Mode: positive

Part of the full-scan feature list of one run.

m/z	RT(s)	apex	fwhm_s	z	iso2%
134.045	597	1.5e6	12	1	-
139.055	597	1.2e6	12	-	-
378.068	597	8.6e5	12	1	-
98.984	601	1.4e6	15	-	-
356.086	601	6.4e5	12	1	-
320.074	601	5.5e5	12	1	-
173.021	603	7.0e6	12	1	1
195.003	603	1.7e6	12	1	-
345.034	603	9.5e5	9	1	-
166.071	607	2.1e7	21	1	1
428.036	607	4.8e6	16	1	3
120.066	607	5.4e5	65	-	-
250.092	610	1.7e6	15	1	-
131.053	613	7.0e5	21	-	-
245.113	615	6.0e5	16	1	-
608.089	616	1.7e6	15	1	7
104.107	616	9.8e5	12	1	-
191.066	618	1.1e6	18	1	-
204.087	618	6.1e5	15	1	-
293.098	622	8.8e6	13	1	2
265.103	622	6.1e5	79	-	-
230.066	624	5.9e5	18	1	-
136.062	624	5.6e5	56	-	-
249.045	625	4.0e6	14	-	-
241.031	625	5.0e5	14	-	-
231.097	627	9.2e5	15	1	-
263.124	640	1.1e7	12	1	1
165.088	642	1.5e6	38	-	-
118.086	643	2.2e6	88	-	-
102.055	643	7.9e5	30	-	-
223.075	643	5.1e5	11	-	-
203.053	645	2.1e6	11	1	-
335.073	645	6.8e5	12	1	-
244.079	646	9.8e5	11	1	-
148.061	648	7.0e6	14	-	-
104.107	648	1.0e6	29	-	-
84.044	648	5.9e5	20	-	-
104.071	648	5.2e5	120	-	-
273.037	659	5.3e5	20	-	-
136.062	662	1.8e6	8	-	-
529.971	665	2.3e6	18	1	16
570.999	665	2.0e6	18	1	17
508.003	668	1.4e7	19	1	3
210.061	668	6.1e5	13	1	-
212.095	669	7.8e6	67	1	4
737.994	669	2.1e6	16	1	18
291.130	672	7.0e5	12	1	-
584.089	672	6.8e5	15	1	-
226.056	673	6.7e6	13	1	1
231.011	673	2.7e6	13	1	2
442.063	673	8.4e5	15	1	4
405.009	673	8.0e5	16	1	-
334.077	673	6.0e5	12	1	-
422.036	675	5.3e5	16	1	-
134.045	681	2.7e7	16	-	-
88.039	681	1.5e6	7	1	-
116.034	681	8.0e5	16	1	-
177.051	682	4.0e7	16	1	1
159.040	682	5.3e6	16	1	1
131.045	682	5.6e5	16	-	-
706.014	682	5.1e5	15	1	23
74.023	682	5.1e5	13	-	-
353.094	685	2.5e6	15	1	3
135.048	685	1.3e6	16	-	-
427.095	685	5.5e5	13	1	9
199.033	687	9.7e6	19	1	1
136.062	687	1.9e6	15	-	-
375.075	687	7.6e5	15	1	-
710.077	688	1.2e6	28	-	-
828.089	688	7.3e5	25	1	-
242.642	688	6.2e5	18	2	-
305.098	694	2.9e6	13	1	2
327.079	694	1.4e6	13	1	-
277.103	694	1.2e6	13	1	-
828.256	694	5.2e5	30	-	-
709.933	696	1.3e6	27	-	-
709.790	696	1.0e6	25	-	-
710.363	696	5.9e5	28	-	-
118.086	700	1.8e6	150	-	-
710.220	700	1.0e6	27	-	-
180.087	700	5.2e5	77	-	-
231.011	705	1.9e6	17	1	2
340.081	706	2.2e6	11	1	4
293.102	706	9.7e5	15	1	-
613.159	719	9.2e6	14	1	10
635.141	719	1.1e6	15	1	10
619.166	720	2.0e6	14	1	9
464.097	722	7.0e5	29	1	4
502.003	734	1.1e6	19	1	3
484.976	734	9.6e5	19	1	3
341.069	734	7.2e5	14	1	-
444.031	734	5.1e5	23	1	4
483.992	751	7.3e5	19	1	-
133.097	752	5.4e5	20	1	-
306.093	762	1.1e7	12	1	-
328.075	762	6.7e6	15	1	2
633.160	762	3.4e6	12	1	6
263.087	762	2.1e6	12	1	1
344.049	762	1.2e6	15	1	7
611.178	762	5.6e5	11	1	11
148.061	762	5.6e5	15	1	-
161.129	769	8.6e5	22	1	-
306.075	777	7.2e5	19	1	6
523.999	793	1.4e6	22	1	4
130.086	814	8.4e5	22	-	-
147.113	816	7.6e5	20	1	-
155.127	818	4.7e6	22	-	-
137.104	818	2.0e6	19	-	-
146.165	821	9.2e5	46	-	-
344.058	835	9.7e5	14	1	3
322.076	836	1.6e6	14	1	2
175.119	847	4.4e7	28	1	-
184.124	847	9.0e5	26	-	-
176.116	847	6.6e5	28	-	-
197.101	847	6.4e5	23	1	-
185.127	848	2.2e7	26	-	-
146.165	850	9.5e5	9	-	-
218.186	852	5.3e5	77	1	-
118.086	858	1.8e6	262	-	-
144.982	934	6.4e5	20	-	-
144.982	948	6.6e5	16	-	-
165.087	1053	3.3e6	34	1	1
135.077	1053	7.0e5	17	1	-
146.165	1088	1.6e6	155	-	-
144.982	1091	1.2e6	207	1	39
128.993	1098	5.8e5	6	-	-
128.948	1101	1.9e6	17	-	-
318.900	1104	1.8e7	31	1	2
296.918	1104	9.9e6	34	-	-
486.864	1104	7.1e6	29	1	3
380.900	1104	4.8e6	31	1	3
548.866	1104	4.6e6	28	1	-
526.884	1104	4.5e6	31	-	-
632.847	1104	4.1e6	28	1	-
128.959	1104	2.1e6	34	-	-
610.865	1104	1.4e6	29	1	-
694.847	1104	1.4e6	29	1	-
358.892	1104	1.1e6	28	-	-
727.820	1104	7.7e5	25	-	-
833.785	1104	7.6e5	17	-	-
778.829	1104	7.5e5	28	-	-
234.930	1104	7.4e5	32	-	-
811.802	1104	6.8e5	22	1	-
425.867	1104	5.7e5	28	-	-
948.765	1104	5.2e5	23	-	-
758.819	1104	5.1e5	25	-	-
275.913	1105	1.8e6	29	-	-
128.992	1105	1.0e6	12	-	-
128.947	1105	7.7e5	17	-	-
864.784	1105	7.2e5	23	-	-
541.820	1105	6.7e5	22	-	-
128.913	1105	5.4e5	15	-	-
643.838	1105	5.4e5	28	1	-
917.767	1105	5.1e5	20	-	-
274.925	1105	5.0e5	29	-	-
168.946	1107	3.7e7	35	1	-
636.792	1107	3.7e6	26	1	5
698.792	1107	3.2e6	26	1	-
212.936	1107	2.5e6	34	-	-
782.774	1107	1.8e6	25	-	-
804.758	1107	1.5e6	25	-	-
928.758	1107	1.4e6	23	1	-
274.935	1107	9.2e5	34	-	-
707.810	1107	9.1e5	20	-	-
932.703	1107	7.3e5	20	-	-
791.793	1107	7.1e5	16	-	-
561.828	1107	5.2e5	25	-	-
380.874	1108	2.5e7	29	-	-
508.847	1108	5.1e6	29	-	-
314.902	1108	4.7e6	31	1	2
658.774	1108	4.0e6	26	1	4
614.810	1108	3.9e6	26	1	-
252.928	1108	3.4e6	35	-	-
738.811	1108	2.6e6	26	-	-
420.867	1108	2.4e6	29	1	-
906.776	1108	2.2e6	25	1	5
760.792	1108	1.5e6	25	1	-
698.765	1108	1.4e6	25	-	-
826.739	1108	1.1e6	23	1	-
358.918	1108	1.0e6	34	-	-
749.801	1108	8.0e5	22	-	-
780.801	1108	7.8e5	25	-	-
623.828	1108	6.4e5	22	-	-
612.837	1108	6.2e5	23	-	-
581.838	1108	5.5e5	23	-	-
382.878	1108	5.4e5	29	-	-
866.761	1108	5.3e5	19	-	-
234.918	1110	9.0e7	34	1	1
340.882	1110	4.0e7	29	1	2
446.846	1110	1.7e7	29	1	-
402.882	1110	1.1e7	31	-	-
486.839	1110	1.0e7	28	1	3
530.829	1110	4.3e6	26	1	5
592.803	1110	3.9e6	25	1	11
720.774	1110	2.2e6	25	1	6
742.756	1110	1.1e6	23	-	-
954.685	1110	9.9e5	23	-	-
696.820	1110	8.4e5	23	-	-
685.828	1110	8.1e5	25	-	-
895.785	1110	7.5e5	20	-	-
